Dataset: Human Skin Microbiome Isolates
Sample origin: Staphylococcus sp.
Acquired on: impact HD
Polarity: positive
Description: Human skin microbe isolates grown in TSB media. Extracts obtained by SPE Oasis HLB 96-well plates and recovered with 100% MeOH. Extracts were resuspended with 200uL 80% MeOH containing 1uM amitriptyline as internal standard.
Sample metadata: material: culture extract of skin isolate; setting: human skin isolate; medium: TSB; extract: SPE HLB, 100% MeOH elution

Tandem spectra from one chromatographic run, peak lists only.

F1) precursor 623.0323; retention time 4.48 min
++++ [over 50%]: 540.004 / 623.032
+++ [15 to 50%]: 477.986 / 558.015 / 475.991 / 393.964 / 455.983 / 413.971
++ [4 to 15%]: 415.967 / 331.945 / 541.008 / 289.931 / 351.952 / 457.978

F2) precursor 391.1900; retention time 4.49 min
++++ [over 50%]: 391.189 / 374.184
+++ [15 to 50%]: 359.158 / 211.060 / 335.121 / 360.160 / 375.187
++ [4 to 15%]: 318.117 / 389.223 / 120.052 / 197.108 / 227.055 / 130.974 / 154.994

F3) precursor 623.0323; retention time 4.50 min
++++ [over 50%]: 540.004 / 623.031
+++ [15 to 50%]: 477.986 / 558.016 / 393.964 / 475.991 / 455.982
++ [4 to 15%]: 415.967 / 413.970 / 331.944 / 541.007 / 351.951 / 289.930 / 457.978

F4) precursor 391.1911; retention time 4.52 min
++++ [over 50%]: 374.186 / 389.224 / 148.986 / 359.156 / 110.042 / 318.115
+++ [15 to 50%]: 211.125 / 375.183 / 130.976 / 235.099 / 156.055 / 313.122 / 317.160 / 371.212

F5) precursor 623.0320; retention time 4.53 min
++++ [over 50%]: 540.003 / 623.032
+++ [15 to 50%]: 477.985 / 558.015 / 393.963 / 475.990 / 455.983 / 413.970
++ [4 to 15%]: 415.966 / 541.007 / 331.944 / 351.952 / 289.931 / 457.978

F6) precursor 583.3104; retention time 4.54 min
++++ [over 50%]: 437.189
+++ [15 to 50%]: 116.043 / 438.191 / 183.128 / 487.218 / 211.126 / 515.211
++ [4 to 15%]: 459.221 / 326.196 / 516.216 / 488.219 / 70.030 / 229.137 / 439.192

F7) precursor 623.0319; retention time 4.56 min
++++ [over 50%]: 540.004 / 623.031
+++ [15 to 50%]: 477.986 / 558.016 / 475.989 / 393.964 / 455.982 / 415.967
++ [4 to 15%]: 413.970 / 331.944 / 541.005 / 351.951 / 457.979 / 289.931

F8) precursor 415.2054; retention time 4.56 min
++++ [over 50%]: 119.058
++ [4 to 15%]: 120.061 / 135.054 / 107.056 / 91.022
+ [up to 4%]: 136.057 / 108.058 / 117.040 / 79.020 / 103.022 / 205.019 / 84.996 / 111.015 / 133.037

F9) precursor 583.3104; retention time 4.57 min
++++ [over 50%]: 437.189
+++ [15 to 50%]: 438.192 / 116.042 / 487.216
++ [4 to 15%]: 515.212 / 211.126 / 183.127 / 459.222 / 488.220 / 326.199 / 439.196 / 229.138 / 70.030
+ [up to 4%]: 489.126

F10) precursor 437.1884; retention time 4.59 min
++++ [over 50%]: 437.187 / 397.173
++ [4 to 15%]: 398.177 / 415.185
+ [up to 4%]: 416.188 / 303.108 / 375.189 / 399.173 / 435.264 / 130.977 / 376.194 / 400.171 / 148.988

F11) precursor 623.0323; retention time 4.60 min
++++ [over 50%]: 623.032 / 540.004
+++ [15 to 50%]: 477.985 / 558.015 / 393.963 / 475.990 / 455.981
++ [4 to 15%]: 415.967 / 413.970 / 331.943 / 541.005 / 351.950 / 457.978 / 289.932

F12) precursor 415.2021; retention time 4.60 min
++++ [over 50%]: 119.057
++ [4 to 15%]: 107.056 / 135.056 / 120.060 / 375.189 / 136.055 / 397.173 / 91.021 / 353.196
+ [up to 4%]: 108.060 / 148.988 / 358.186 / 181.059 / 396.154

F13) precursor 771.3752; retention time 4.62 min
++++ [over 50%]: 397.174
+++ [15 to 50%]: 398.176 / 415.185
++ [4 to 15%]: 399.175 / 416.189
+ [up to 4%]: 375.190 / 417.186 / 399.246 / 400.173 / 438.204 / 229.138

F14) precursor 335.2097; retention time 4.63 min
++++ [over 50%]: 335.209
++ [4 to 15%]: 333.195 / 130.975 / 148.986 / 167.001 / 133.070

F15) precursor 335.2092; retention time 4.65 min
++++ [over 50%]: 335.209
++ [4 to 15%]: 148.988 / 333.188 / 130.975 / 187.007 / 189.023 / 303.119

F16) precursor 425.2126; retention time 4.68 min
++++ [over 50%]: 280.132 / 266.115
+++ [15 to 50%]: 185.051 / 130.976 / 213.047 / 281.134 / 148.987 / 167.038
++ [4 to 15%]: 267.116 / 262.122 / 212.064 / 167.001 / 186.054 / 112.963

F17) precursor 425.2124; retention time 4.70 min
++++ [over 50%]: 280.131 / 130.975
+++ [15 to 50%]: 213.047 / 148.987 / 185.052 / 167.000 / 112.962 / 266.115 / 281.131
++ [4 to 15%]: 167.039 / 215.121 / 212.065 / 393.965 / 331.944

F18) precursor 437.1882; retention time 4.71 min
++++ [over 50%]: 437.189
++ [4 to 15%]: 435.268 / 303.109 / 210.164 / 397.177 / 116.043 / 203.162 / 211.124 / 326.196

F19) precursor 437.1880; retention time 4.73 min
++++ [over 50%]: 437.187
++ [4 to 15%]: 303.109 / 435.262 / 312.244 / 148.987 / 167.000 / 70.030 / 86.063 / 211.170 / 397.174 / 163.124 / 313.244 / 210.167

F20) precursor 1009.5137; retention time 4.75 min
++++ [over 50%]: 344.147
+++ [15 to 50%]: 327.120 / 212.085 / 345.150
++ [4 to 15%]: 247.088 / 644.263 / 525.164 / 624.234
+ [up to 4%]: 378.086 / 328.122 / 346.151 / 184.088 / 645.270 / 743.336

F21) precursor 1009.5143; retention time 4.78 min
++++ [over 50%]: 344.147
+++ [15 to 50%]: 212.085 / 345.150 / 327.121
++ [4 to 15%]: 378.091 / 644.267 / 525.159 / 247.090 / 326.134
+ [up to 4%]: 530.217 / 310.089 / 624.243 / 627.243 / 328.123

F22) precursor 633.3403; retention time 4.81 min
++++ [over 50%]: 280.132 / 308.128
+++ [15 to 50%]: 281.135
++ [4 to 15%]: 309.131 / 326.198 / 183.128 / 211.128 / 229.139 / 116.042 / 213.048
+ [up to 4%]: 184.132 / 185.054 / 224.062 / 110.042

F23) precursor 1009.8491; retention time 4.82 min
++++ [over 50%]: 344.147
+++ [15 to 50%]: 345.150 / 327.117
++ [4 to 15%]: 212.085 / 644.264 / 525.169 / 378.091 / 247.087
+ [up to 4%]: 150.987 / 743.346 / 383.217 / 856.408 / 168.997 / 530.215

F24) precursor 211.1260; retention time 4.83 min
++++ [over 50%]: 154.049 / 138.102 / 98.029 / 211.126 / 70.030
+++ [15 to 50%]: 183.128 / 114.063 / 153.042 / 86.063 / 155.131
++ [4 to 15%]: 111.998 / 92.988 / 137.045 / 150.041

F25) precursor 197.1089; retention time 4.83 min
++++ [over 50%]: 154.049 / 197.109 / 98.029
+++ [15 to 50%]: 124.086 / 169.110 / 70.030 / 153.040 / 72.045 / 100.045
++ [4 to 15%]: 141.114 / 155.052 / 92.988 / 180.084 / 137.045

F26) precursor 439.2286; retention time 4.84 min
++++ [over 50%]: 280.131
+++ [15 to 50%]: 185.051 / 281.135 / 437.189 / 213.048 / 212.065
++ [4 to 15%]: 195.037 / 167.038 / 308.126 / 262.119 / 214.050
+ [up to 4%]: 263.123 / 224.065 / 186.053

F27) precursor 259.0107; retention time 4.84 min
++++ [over 50%]: 130.975 / 148.988
+++ [15 to 50%]: 167.001
++ [4 to 15%]: 100.960 / 98.947 / 107.023 / 166.955 / 112.963 / 185.012 / 168.954 / 229.060 / 131.981 / 136.049 / 132.937

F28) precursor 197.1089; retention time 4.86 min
++++ [over 50%]: 154.050 / 98.029 / 124.085
+++ [15 to 50%]: 197.110 / 70.030 / 169.110 / 153.041
++ [4 to 15%]: 72.045 / 100.046 / 125.087 / 112.083 / 155.050 / 141.112 / 180.081

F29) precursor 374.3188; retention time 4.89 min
++++ [over 50%]: 255.217
+++ [15 to 50%]: 256.218 / 130.974
++ [4 to 15%]: 148.987 / 223.031 / 167.001
+ [up to 4%]: 98.945 / 176.987 / 374.316 / 333.185 / 232.967 / 100.961 / 84.047 / 315.147

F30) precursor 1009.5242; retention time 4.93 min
++++ [over 50%]: 344.148
+++ [15 to 50%]: 212.086 / 327.119 / 345.151
++ [4 to 15%]: 644.264 / 247.087 / 1009.529 / 1003.851 / 346.159 / 150.983
+ [up to 4%]: 378.086 / 525.164 / 743.335 / 379.096

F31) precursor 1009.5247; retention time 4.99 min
++++ [over 50%]: 344.147
+++ [15 to 50%]: 345.148
++ [4 to 15%]: 327.123 / 212.084 / 644.261 / 247.089 / 326.139
+ [up to 4%]: 530.220 / 743.334 / 213.089 / 328.125 / 645.284 / 525.168 / 129.078

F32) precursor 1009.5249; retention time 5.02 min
++++ [over 50%]: 344.148
+++ [15 to 50%]: 345.149 / 327.120
++ [4 to 15%]: 212.083 / 1009.527 / 644.268 / 525.163 / 530.220
+ [up to 4%]: 326.140 / 247.094 / 856.425 / 645.267 / 1003.841 / 244.114

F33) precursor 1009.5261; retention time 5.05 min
++++ [over 50%]: 344.147
+++ [15 to 50%]: 327.120
++ [4 to 15%]: 212.086 / 1009.523 / 345.152 / 644.265 / 247.088
+ [up to 4%]: 525.160 / 378.084 / 346.148 / 743.336 / 213.086 / 1004.206 / 184.087

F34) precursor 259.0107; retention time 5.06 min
++++ [over 50%]: 130.975 / 148.987
+++ [15 to 50%]: 167.000
++ [4 to 15%]: 166.954 / 98.946 / 100.960 / 98.031

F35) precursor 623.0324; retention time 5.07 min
++++ [over 50%]: 540.004 / 623.031
+++ [15 to 50%]: 477.985 / 558.015 / 393.964 / 475.989 / 455.983 / 413.971
++ [4 to 15%]: 415.967 / 331.944 / 541.008 / 351.952 / 289.931 / 457.977

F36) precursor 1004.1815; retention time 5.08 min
++++ [over 50%]: 344.147
+++ [15 to 50%]: 327.119 / 345.149
++ [4 to 15%]: 212.084 / 644.264 / 247.088 / 509.167 / 608.238
+ [up to 4%]: 362.093 / 326.135 / 645.263 / 743.336 / 133.034 / 346.153

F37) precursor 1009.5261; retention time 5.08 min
++++ [over 50%]: 344.147
+++ [15 to 50%]: 345.151 / 509.165
++ [4 to 15%]: 212.085 / 327.121 / 362.095 / 247.089 / 608.237 / 1009.528 / 346.150 / 510.172 / 644.264 / 328.120 / 344.082

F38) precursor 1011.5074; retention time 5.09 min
++++ [over 50%]: 344.148 / 1011.510
+++ [15 to 50%]: 327.119 / 509.167 / 1009.525 / 212.085
++ [4 to 15%]: 1009.857 / 362.092 / 345.150 / 608.234 / 1009.185 / 120.052 / 510.172 / 644.260

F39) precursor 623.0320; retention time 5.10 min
++++ [over 50%]: 540.005 / 623.032
+++ [15 to 50%]: 477.985 / 558.014 / 393.963 / 475.991 / 455.983
++ [4 to 15%]: 413.972 / 415.966 / 331.943 / 541.007 / 351.952 / 457.977 / 289.930

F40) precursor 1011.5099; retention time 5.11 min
++++ [over 50%]: 344.148 / 1011.508
+++ [15 to 50%]: 327.119 / 509.169
++ [4 to 15%]: 345.150 / 212.085 / 362.091 / 1009.529 / 344.081 / 1009.194 / 1009.862 / 481.171 / 120.054 / 608.240

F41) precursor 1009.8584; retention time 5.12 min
++++ [over 50%]: 344.147
++ [4 to 15%]: 509.169 / 345.150 / 327.120 / 362.093 / 212.084 / 608.235 / 120.052 / 247.088 / 481.174 / 644.260 / 346.155 / 510.170
+ [up to 4%]: 344.080

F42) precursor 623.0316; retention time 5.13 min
++++ [over 50%]: 540.004 / 623.032
+++ [15 to 50%]: 477.985 / 558.015 / 393.963 / 475.990 / 455.983
++ [4 to 15%]: 413.970 / 415.966 / 331.943 / 541.007 / 351.951 / 289.931 / 457.980

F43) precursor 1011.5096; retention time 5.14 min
++++ [over 50%]: 344.147
+++ [15 to 50%]: 1011.514 / 345.150
++ [4 to 15%]: 212.085 / 327.120 / 362.091 / 509.167 / 1009.858 / 1009.194 / 1009.526 / 510.167 / 481.178 / 644.263 / 608.238

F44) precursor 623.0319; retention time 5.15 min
++++ [over 50%]: 540.004 / 623.032
+++ [15 to 50%]: 477.985 / 558.015 / 393.963 / 475.989 / 455.982
++ [4 to 15%]: 415.967 / 413.971 / 331.943 / 541.005 / 351.951 / 289.930 / 457.979

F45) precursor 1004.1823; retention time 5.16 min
++++ [over 50%]: 344.147
+++ [15 to 50%]: 327.119
++ [4 to 15%]: 345.148 / 212.085 / 247.090 / 644.263 / 509.167 / 608.240
+ [up to 4%]: 184.087 / 530.221 / 346.152 / 326.137 / 645.267 / 230.060

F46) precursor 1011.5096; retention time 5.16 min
++++ [over 50%]: 344.147
+++ [15 to 50%]: 1011.513 / 327.119 / 1009.525 / 212.086 / 345.149 / 362.096
++ [4 to 15%]: 1009.859 / 247.091 / 509.166 / 1009.212 / 644.267 / 120.054 / 129.078

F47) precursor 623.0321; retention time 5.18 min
++++ [over 50%]: 540.004 / 623.032
+++ [15 to 50%]: 477.986 / 558.016 / 393.965 / 475.990 / 455.983
++ [4 to 15%]: 415.967 / 413.971 / 331.944 / 541.006 / 351.950 / 289.931 / 353.947

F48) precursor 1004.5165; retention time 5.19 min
++++ [over 50%]: 344.147
+++ [15 to 50%]: 212.084 / 327.120
++ [4 to 15%]: 345.149 / 644.264 / 509.167 / 247.088 / 608.239
+ [up to 4%]: 645.270 / 326.140 / 530.216 / 133.036 / 328.122 / 743.334

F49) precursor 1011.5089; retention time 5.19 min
++++ [over 50%]: 344.149
+++ [15 to 50%]: 1011.511 / 327.121 / 1009.538 / 212.086
++ [4 to 15%]: 509.167 / 1009.190 / 345.149 / 1009.855 / 644.259 / 247.089 / 133.035 / 346.155 / 362.098

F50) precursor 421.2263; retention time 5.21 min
++++ [over 50%]: 421.227 / 321.132 / 146.958 / 221.038
+++ [15 to 50%]: 130.975 / 148.989 / 419.176 / 203.024 / 98.944
++ [4 to 15%]: 167.001 / 393.977 / 322.136 / 351.953 / 112.962

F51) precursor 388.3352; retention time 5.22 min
++++ [over 50%]: 283.250 / 132.076
+++ [15 to 50%]: 284.254 / 388.334
++ [4 to 15%]: 150.089 / 130.975 / 285.262 / 70.028 / 148.988 / 114.061 / 133.080 / 88.043

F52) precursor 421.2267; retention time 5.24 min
++++ [over 50%]: 421.226 / 130.976 / 321.132
+++ [15 to 50%]: 146.956 / 148.988 / 419.176 / 167.000 / 221.035
++ [4 to 15%]: 290.921 / 393.961 / 98.943 / 415.963 / 322.139 / 289.931

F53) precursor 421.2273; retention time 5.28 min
++++ [over 50%]: 148.989 / 130.976
+++ [15 to 50%]: 167.000 / 413.976 / 98.945 / 393.970 / 362.260 / 112.962 / 331.943 / 149.993 / 205.018
++ [4 to 15%]: 304.161 / 363.264 / 333.945

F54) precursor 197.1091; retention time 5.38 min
++++ [over 50%]: 154.049 / 98.029 / 124.084
+++ [15 to 50%]: 70.030 / 197.109 / 169.111 / 72.045
++ [4 to 15%]: 141.111 / 152.087 / 125.043 / 180.080 / 99.035 / 153.041 / 125.090

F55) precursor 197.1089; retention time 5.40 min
++++ [over 50%]: 154.050 / 98.029
+++ [15 to 50%]: 124.085 / 197.108 / 70.028 / 169.112 / 153.041 / 72.045 / 100.045 / 141.115
++ [4 to 15%]: 112.000 / 137.045 / 195.092 / 99.031

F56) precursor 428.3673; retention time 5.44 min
++++ [over 50%]: 309.268
+++ [15 to 50%]: 310.274
++ [4 to 15%]: 428.368 / 167.095
+ [up to 4%]: 130.975 / 324.314 / 123.089 / 339.209 / 184.970 / 215.119 / 223.029

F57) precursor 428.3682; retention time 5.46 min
++++ [over 50%]: 309.267
+++ [15 to 50%]: 310.271
++ [4 to 15%]: 428.368 / 215.119 / 148.987 / 130.981

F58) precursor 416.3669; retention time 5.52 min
++++ [over 50%]: 297.267
+++ [15 to 50%]: 283.251 / 298.269
++ [4 to 15%]: 416.369 / 284.256
+ [up to 4%]: 119.057 / 414.257 / 299.276

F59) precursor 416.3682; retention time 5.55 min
++++ [over 50%]: 297.266 / 283.250
+++ [15 to 50%]: 298.272 / 284.254
++ [4 to 15%]: 416.370
+ [up to 4%]: 119.056 / 130.972 / 299.275 / 217.117

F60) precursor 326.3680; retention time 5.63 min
++++ [over 50%]: 326.368
++ [4 to 15%]: 186.200
+ [up to 4%]: 244.117 / 324.318 / 86.065
